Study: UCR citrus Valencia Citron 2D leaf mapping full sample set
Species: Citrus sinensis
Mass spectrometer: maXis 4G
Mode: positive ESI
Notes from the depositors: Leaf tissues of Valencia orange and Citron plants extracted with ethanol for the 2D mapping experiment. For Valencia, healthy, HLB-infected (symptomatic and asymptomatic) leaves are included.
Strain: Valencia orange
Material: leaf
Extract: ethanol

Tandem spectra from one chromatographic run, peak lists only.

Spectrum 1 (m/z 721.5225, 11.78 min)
mz Height
199.094 0.12
200.148 0.16
218.946 0.09
266.173 0.10
391.201 0.09
426.735 0.09
551.062 0.09
600.826 0.08
664.806 0.08
721.517 1.00

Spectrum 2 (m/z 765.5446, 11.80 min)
mz Height
171.058 0.09
199.092 0.17
253.042 0.10
261.006 0.08
339.191 0.09
492.843 0.08
558.239 0.10
706.587 0.09
761.606 0.09
765.548 1.00

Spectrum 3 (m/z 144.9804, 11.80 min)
mz Height
121.965 1.00
123.962 0.14
131.960 0.13
133.965 0.03
136.960 0.03
144.980 0.54

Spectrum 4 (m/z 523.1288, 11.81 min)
mz Height
227.039 0.04
236.160 0.04
247.175 0.05
295.901 0.04
326.976 0.06
352.870 0.03
479.171 0.04
485.368 0.04
503.106 0.05
523.126 1.00

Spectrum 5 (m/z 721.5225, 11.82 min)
mz Height
155.008 0.07
186.122 0.07
230.940 0.08
271.112 0.07
284.818 0.09
410.900 0.07
459.063 0.10
542.882 0.09
718.541 0.23
721.524 1.00

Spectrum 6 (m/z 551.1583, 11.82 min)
mz Height
80.953 0.08
82.033 0.08
282.267 0.08
290.875 0.08
326.182 0.10
369.081 0.16
380.820 0.09
518.109 0.10
548.277 0.10
551.160 1.00

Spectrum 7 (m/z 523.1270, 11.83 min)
mz Height
223.063 0.01
263.127 0.01
270.991 0.01
300.062 0.01
328.961 0.01
345.974 0.01
487.111 0.01
515.702 0.01
520.164 0.01
523.126 1.00

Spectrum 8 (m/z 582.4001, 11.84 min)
mz Height
80.946 0.10
81.030 0.10
145.083 0.07
185.135 0.08
244.174 0.08
303.239 0.07
492.990 0.08
579.005 0.07
580.156 0.10
582.406 1.00

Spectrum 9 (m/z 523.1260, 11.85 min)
mz Height
167.055 0.02
173.994 0.02
223.067 0.06
224.060 0.04
225.040 0.05
283.031 0.03
299.066 0.08
300.062 0.04
301.058 0.03
523.128 1.00

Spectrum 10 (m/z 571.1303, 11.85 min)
mz Height
214.149 0.03
227.034 0.03
272.211 0.03
311.220 0.04
360.217 0.02
466.821 0.02
505.098 0.03
543.096 0.13
545.097 0.03
571.130 1.00

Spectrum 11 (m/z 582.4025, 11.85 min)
mz Height
87.075 0.05
115.116 0.09
159.132 0.05
185.125 0.05
214.151 0.04
427.293 0.05
496.301 0.05
571.415 0.04
579.436 0.04
582.403 1.00

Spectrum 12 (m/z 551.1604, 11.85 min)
mz Height
167.058 0.25
180.882 0.16
237.982 0.14
299.063 0.65
300.061 0.21
344.019 0.22
345.182 0.13
416.030 0.13
522.044 0.15
551.162 1.00

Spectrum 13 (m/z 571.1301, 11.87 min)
mz Height
115.109 0.01
117.089 0.01
173.152 0.01
301.057 0.02
505.106 0.02
506.096 0.01
543.100 0.04
544.104 0.02
545.098 0.01
571.130 1.00

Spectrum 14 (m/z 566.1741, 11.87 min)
mz Height
167.058 0.15
281.054 0.13
283.046 0.15
299.062 1.00
300.060 0.15
301.058 0.14
415.035 0.23
503.104 0.37
504.114 0.14
543.091 0.18

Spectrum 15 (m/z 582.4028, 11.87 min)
mz Height
81.031 0.04
173.150 0.03
174.158 0.03
213.108 0.04
359.690 0.03
480.329 0.04
579.192 0.03
580.207 0.03
580.884 0.03
582.405 1.00

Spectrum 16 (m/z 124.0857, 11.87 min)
mz Height
123.096 0.11
123.966 0.15
124.034 0.05
124.085 1.00

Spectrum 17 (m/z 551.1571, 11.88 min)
mz Height
167.050 0.24
173.986 0.16
283.023 0.23
299.063 0.64
300.050 0.23
300.062 0.24
344.990 0.13
503.106 0.19
504.106 0.15
551.157 1.00

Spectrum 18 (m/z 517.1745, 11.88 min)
mz Height
149.043 0.13
168.031 0.14
207.035 0.35
209.012 0.29
225.043 1.00
226.043 0.26
277.114 0.37
299.065 0.22
371.094 0.13
371.120 0.18

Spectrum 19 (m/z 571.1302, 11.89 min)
mz Height
81.029 0.02
115.111 0.03
173.149 0.03
214.152 0.02
301.052 0.02
505.102 0.02
543.101 0.05
544.107 0.02
546.103 0.02
571.130 1.00

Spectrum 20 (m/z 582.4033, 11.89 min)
mz Height
81.028 0.04
117.094 0.04
177.127 0.05
214.149 0.08
231.178 0.04
301.075 0.04
313.899 0.04
579.157 0.06
580.162 0.08
582.401 1.00

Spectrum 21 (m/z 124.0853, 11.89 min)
mz Height
83.062 0.04
124.086 1.00

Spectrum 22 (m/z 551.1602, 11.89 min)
mz Height
137.024 0.11
167.047 0.11
298.340 0.14
300.060 0.23
346.786 0.11
381.295 0.10
434.194 0.10
492.456 0.10
505.108 0.10
551.157 1.00

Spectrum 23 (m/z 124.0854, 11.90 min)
mz Height
82.935 0.03
124.086 1.00

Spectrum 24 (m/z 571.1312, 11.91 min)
mz Height
81.029 0.11
99.084 0.10
173.149 0.19
285.021 0.10
293.086 0.11
302.094 0.12
311.229 0.12
543.099 0.11
545.100 0.19
571.126 1.00

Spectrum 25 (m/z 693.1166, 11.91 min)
mz Height
175.132 0.26
203.009 0.14
265.194 0.16
349.253 0.13
432.243 0.14
462.009 0.15
524.647 0.20
690.478 0.15
691.464 0.28
693.120 1.00

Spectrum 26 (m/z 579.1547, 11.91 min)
mz Height
115.107 0.90
173.145 0.72
214.150 1.00
221.003 0.64
277.217 0.59
331.075 0.69
492.987 0.56
531.903 0.74
576.256 0.69
577.380 0.77

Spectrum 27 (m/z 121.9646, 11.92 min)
mz Height
100.609 0.10
118.505 0.05
121.964 1.00

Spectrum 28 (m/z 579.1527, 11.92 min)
mz Height
101.068 0.09
173.148 0.10
199.034 0.09
214.145 0.11
225.044 0.10
299.063 0.11
380.320 0.11
444.318 0.11
535.138 0.11
579.148 1.00

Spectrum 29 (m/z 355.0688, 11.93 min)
mz Height
111.079 0.51
186.889 0.77
251.977 0.70
279.114 0.30
285.002 0.23
285.293 0.49
287.085 0.34
296.313 0.68
355.067 1.00

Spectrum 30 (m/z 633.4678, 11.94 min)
mz Height
117.088 1.00
295.177 0.33
296.903 0.36
322.685 0.37
337.796 0.39
392.138 0.26
547.390 0.34
623.419 0.50
625.335 0.31
631.234 0.29

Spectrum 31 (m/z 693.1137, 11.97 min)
mz Height
149.044 0.12
169.045 0.10
256.008 0.13
341.012 0.12
442.247 0.10
654.975 0.12
689.447 0.10
690.470 0.10
691.437 0.14
693.121 1.00

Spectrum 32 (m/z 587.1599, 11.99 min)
mz Height
167.050 0.10
257.102 0.10
301.044 0.12
372.104 0.12
441.283 0.10
442.307 0.12
540.934 0.10
583.932 0.12
585.355 0.12
587.164 1.00

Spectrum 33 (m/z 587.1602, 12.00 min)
mz Height
191.004 0.08
223.062 0.10
226.046 0.13
227.019 0.08
299.057 0.14
300.057 0.11
301.070 0.12
328.966 0.10
505.092 0.08
587.160 1.00

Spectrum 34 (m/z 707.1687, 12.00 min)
mz Height
117.092 0.06
225.035 0.06
299.059 0.09
355.069 0.14
356.068 0.08
369.802 0.06
448.119 0.10
647.768 0.06
704.494 0.08
707.166 1.00

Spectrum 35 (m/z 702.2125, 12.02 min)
mz Height
223.063 0.61
225.041 0.80
285.008 0.43
299.060 1.00
355.070 0.60
357.065 0.32
359.028 0.44
371.101 0.79
429.087 0.28
445.119 0.36

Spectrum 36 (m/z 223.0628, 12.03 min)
mz Height
144.934 0.18
153.088 0.25
155.970 0.16
200.968 0.19
207.028 0.57
208.026 0.35
209.027 0.36
210.006 0.21
214.990 0.21
223.062 1.00

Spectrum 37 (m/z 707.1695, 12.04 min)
mz Height
223.063 0.05
225.043 0.03
299.062 0.03
355.068 0.02
357.065 0.03
371.100 0.03
372.099 0.03
373.097 0.04
447.120 0.03
707.169 1.00

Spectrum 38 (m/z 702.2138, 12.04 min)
mz Height
223.063 0.56
225.042 0.60
285.009 0.40
299.061 0.82
355.068 0.67
359.029 0.35
371.100 1.00
372.102 0.39
429.088 0.35
445.120 0.57

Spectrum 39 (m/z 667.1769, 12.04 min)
mz Height
149.043 0.33
225.043 0.50
239.094 0.41
299.062 0.29
355.068 0.43
359.028 0.94
360.027 0.28
429.089 1.00
430.087 0.46
431.090 0.28

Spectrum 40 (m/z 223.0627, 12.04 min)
mz Height
153.958 0.30
177.951 0.16
190.998 0.95
193.974 0.19
198.950 0.17
200.971 0.71
207.032 0.55
209.011 0.73
210.016 0.26
223.062 1.00

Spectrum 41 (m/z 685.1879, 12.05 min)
mz Height
223.064 0.64
225.042 0.69
285.011 0.70
299.061 0.41
355.070 1.00
359.027 0.60
371.100 0.62
372.102 0.31
429.090 0.60
445.119 0.41

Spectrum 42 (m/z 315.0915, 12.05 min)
mz Height
137.008 0.13
178.973 0.09
188.123 0.10
208.043 0.09
223.065 0.27
224.065 0.31
225.018 0.14
225.042 1.00
227.049 0.12
299.059 0.48

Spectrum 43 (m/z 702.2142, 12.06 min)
mz Height
223.062 0.74
225.042 0.65
285.007 0.43
299.060 0.87
355.068 0.89
359.026 0.26
371.101 1.00
372.096 0.35
429.087 0.37
445.119 0.32

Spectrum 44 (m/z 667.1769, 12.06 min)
mz Height
149.045 0.29
167.057 0.23
285.006 0.33
299.058 0.56
342.996 0.24
355.071 0.64
359.026 1.00
360.028 0.23
429.084 0.88
430.091 0.38

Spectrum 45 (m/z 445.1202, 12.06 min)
mz Height
91.055 0.08
149.043 0.12
191.021 0.09
225.038 0.14
343.996 0.08
359.032 1.00
360.016 0.10
429.098 0.33
430.084 0.12
442.303 0.10

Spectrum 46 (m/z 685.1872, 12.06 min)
mz Height
167.056 0.49
225.040 0.88
285.007 1.00
299.062 0.81
355.069 0.93
359.028 0.66
371.100 0.70
429.088 0.49
445.121 0.48
446.116 0.48

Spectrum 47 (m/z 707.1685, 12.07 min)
mz Height
223.061 0.02
224.064 0.02
267.011 0.02
297.086 0.02
356.064 0.03
357.079 0.02
372.087 0.02
373.100 0.04
374.098 0.02
707.168 1.00

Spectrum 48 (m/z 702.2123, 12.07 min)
mz Height
223.064 0.76
225.041 0.57
281.049 0.43
285.010 0.61
299.057 0.48
300.057 0.61
355.070 1.00
371.098 0.70
373.097 0.46
429.088 0.55

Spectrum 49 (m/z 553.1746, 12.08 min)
mz Height
82.943 0.04
151.027 0.03
168.039 0.03
186.074 0.03
193.862 0.03
293.119 0.03
309.115 0.03
352.084 0.04
550.627 0.05
553.174 1.00

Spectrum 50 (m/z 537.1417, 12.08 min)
mz Height
163.059 0.05
170.033 0.05
225.040 0.05
226.040 0.19
283.780 0.05
292.146 0.05
299.066 0.05
355.064 0.05
358.059 0.07
537.143 1.00

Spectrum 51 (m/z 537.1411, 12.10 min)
mz Height
203.087 0.09
209.025 0.13
211.024 0.08
225.043 0.08
228.045 0.08
292.124 0.10
295.115 0.08
301.058 0.08
380.750 0.08
537.145 1.00

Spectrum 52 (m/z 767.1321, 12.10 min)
mz Height
99.078 0.07
147.097 0.07
149.052 0.07
167.052 0.14
183.022 0.07
195.142 0.07
400.681 0.06
419.992 0.08
763.592 0.08
767.130 1.00

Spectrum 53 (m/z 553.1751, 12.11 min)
mz Height
207.079 0.03
214.154 0.02
285.803 0.03
292.120 0.02
523.290 0.02
537.990 0.03
540.505 0.03
550.632 0.02
551.633 0.03
553.175 1.00

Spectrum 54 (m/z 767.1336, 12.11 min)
mz Height
115.073 0.05
226.049 0.04
239.100 0.03
300.060 0.04
385.221 0.04
420.990 0.03
476.990 0.06
564.099 0.03
655.125 0.04
767.130 1.00

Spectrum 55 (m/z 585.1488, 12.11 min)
mz Height
95.049 0.10
184.010 0.11
190.960 0.11
226.042 0.11
227.070 0.11
296.883 0.08
410.005 0.08
441.303 0.14
582.908 0.18
585.147 1.00

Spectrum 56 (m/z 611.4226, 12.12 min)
mz Height
141.090 0.05
173.151 0.06
233.169 0.07
442.297 0.05
588.870 0.05
608.185 0.06
609.212 0.07
609.343 0.05
609.870 0.06
611.426 1.00

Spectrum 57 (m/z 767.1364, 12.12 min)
mz Height
167.053 0.02
186.123 0.02
215.996 0.02
223.067 0.04
228.983 0.02
491.054 0.04
566.083 0.03
581.106 0.02
764.525 0.02
767.136 1.00

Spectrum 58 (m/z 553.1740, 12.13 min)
mz Height
185.955 0.06
260.209 0.05
296.345 0.04
337.907 0.05
472.678 0.05
550.470 0.04
550.621 0.13
551.146 0.07
551.386 0.09
553.171 1.00

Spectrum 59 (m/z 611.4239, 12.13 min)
mz Height
81.029 0.05
84.039 0.05
89.057 0.05
115.112 0.06
127.135 0.05
370.837 0.07
387.271 0.05
593.641 0.06
595.255 0.06
611.427 1.00

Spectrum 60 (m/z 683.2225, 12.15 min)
mz Height
179.101 0.06
186.118 0.07
223.061 0.11
255.139 0.05
355.094 0.06
423.245 0.05
517.182 0.07
651.196 0.07
681.207 0.06
683.225 1.00
